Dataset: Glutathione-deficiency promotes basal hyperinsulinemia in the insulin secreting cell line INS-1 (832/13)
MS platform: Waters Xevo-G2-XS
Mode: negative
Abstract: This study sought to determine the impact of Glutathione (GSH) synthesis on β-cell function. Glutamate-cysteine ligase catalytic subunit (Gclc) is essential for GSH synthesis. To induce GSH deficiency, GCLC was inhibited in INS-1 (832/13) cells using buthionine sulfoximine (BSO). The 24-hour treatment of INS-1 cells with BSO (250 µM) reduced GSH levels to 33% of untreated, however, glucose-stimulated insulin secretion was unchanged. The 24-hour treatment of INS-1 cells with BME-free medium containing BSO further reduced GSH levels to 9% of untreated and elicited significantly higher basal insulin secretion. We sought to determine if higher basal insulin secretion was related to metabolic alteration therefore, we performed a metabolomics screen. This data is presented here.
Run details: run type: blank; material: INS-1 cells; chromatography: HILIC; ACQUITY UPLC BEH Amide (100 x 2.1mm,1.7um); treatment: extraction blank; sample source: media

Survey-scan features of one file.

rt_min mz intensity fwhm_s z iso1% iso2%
8.26 239.014 4.9e3 6 - - -
8.26 388.051 3.3e3 21 - - -
8.27 280.101 6.3e3 4 1 17 -
8.29 258.951 5.5e3 6 - - -
8.29 239.017 5.1e3 3 - - -
8.30 266.084 3.2e3 10 - - -
8.30 372.857 1.2e4 28 - - -
8.31 256.958 6.5e3 4 - - -
8.32 265.149 5.2e3 6 - - -
8.32 265.146 4.8e3 7 - - -
8.32 432.824 4.0e3 29 - - -
8.32 221.031 3.5e3 3 - - -
8.32 390.867 3.2e3 26 - - -
8.33 294.883 2.9e4 4 - - -
8.33 312.891 1.5e4 24 - - -
8.33 235.913 6.7e3 10 - - -
8.33 425.079 4.3e3 27 - - -
8.33 294.879 2.6e4 14 - - -
8.33 238.094 6.1e3 88 - - -
8.36 295.880 3.9e3 24 - - -
8.37 236.907 6.6e3 2 - - -
8.37 265.146 5.1e3 10 - - -
8.37 235.913 6.8e3 14 - - -
8.37 198.985 4.5e3 24 - - -
8.37 250.980 3.4e3 5 - - -
8.39 252.924 1.0e4 19 - - -
8.40 156.011 3.2e3 2 - - -
8.41 239.014 4.8e3 4 - - -
8.41 273.889 3.5e3 8 - - -
8.43 343.994 3.0e4 15 1 14 -
8.43 239.017 4.8e3 2 - - -
8.43 258.951 4.7e3 8 - - -
8.44 236.907 5.6e3 3 - - -
8.47 329.001 3.7e3 3 - - -
8.48 217.079 3.6e3 2 - - -
8.48 250.980 3.2e3 4 - - -
8.50 236.911 4.3e3 5 - - -
8.50 221.028 3.6e3 3 - - -
8.51 252.924 6.3e3 12 - - -
8.52 294.883 1.5e4 2 - - -
8.53 265.149 4.9e3 2 - - -
8.53 274.883 4.3e3 17 - - -
8.53 338.893 3.8e3 78 - - -
8.53 286.910 4.5e3 19 - - -
8.54 232.925 3.2e4 8 - - -
8.54 266.087 3.3e3 3 - - -
8.55 307.114 1.1e4 16 - - -
8.55 294.879 1.2e4 7 - - -
8.55 273.889 5.0e3 15 - - -
8.56 201.025 8.7e3 107 - - -
8.63 239.014 7.1e3 9 - - -
8.66 425.122 3.3e3 22 - - -
8.67 217.082 4.6e3 37 - - -
8.68 307.151 1.3e4 17 - - -
8.69 449.159 7.4e3 79 - - -
8.70 469.203 6.0e3 64 - - -
8.70 308.099 5.5e3 89 - - -
8.71 248.973 6.6e3 6 - - -
8.71 431.148 6.1e3 71 - - -
8.71 442.142 4.0e3 10 - - -
8.71 250.980 3.3e3 6 - - -
8.72 233.926 6.0e3 3 - - -
8.72 274.883 5.3e3 9 - - -
8.73 266.084 3.6e3 6 - - -
8.74 398.118 5.9e3 51 - - -
8.77 265.149 4.9e3 3 - - -
8.80 258.922 3.7e3 2 - - -
8.82 221.031 5.2e3 4 - - -
8.83 239.014 6.0e3 8 - - -
8.84 307.114 1.0e4 43 - - -
8.84 252.924 3.6e3 11 - - -
8.85 293.178 3.4e3 39 - - -
8.86 256.958 1.3e4 3 - - -
8.87 274.879 8.1e3 5 - - -
8.87 280.101 6.3e3 2 - - -
8.88 288.908 3.7e3 6 - - -
8.92 280.105 6.9e3 10 - - -
8.92 239.017 6.1e3 8 - - -
8.92 250.984 3.7e3 3 - - -
8.94 273.889 4.8e3 14 - - -
8.96 265.149 5.4e3 2 - - -
8.96 252.924 3.9e3 7 - - -
8.96 255.235 9.1e3 2 - - -
8.96 244.961 3.9e3 24 - - -
8.98 288.908 3.9e3 3 - - -
9.00 265.146 5.7e3 15 - - -
9.00 293.176 3.2e3 7 - - -
9.01 280.101 5.8e3 4 - - -
9.02 166.982 4.6e3 83 - - -
9.03 239.014 5.0e3 4 - - -
9.05 288.908 4.0e3 5 - - -
9.05 217.082 3.5e3 25 - - -
9.06 239.017 5.0e3 3 1 18 -
9.06 265.149 5.1e3 2 - - -
9.08 255.876 3.2e3 3 - - -
9.09 239.014 5.1e3 20 - - -
9.09 250.980 4.2e3 20 - - -
9.11 234.917 2.8e4 11 - - -
9.12 286.910 9.6e3 6 - - -
9.12 265.149 5.3e3 3 - - -
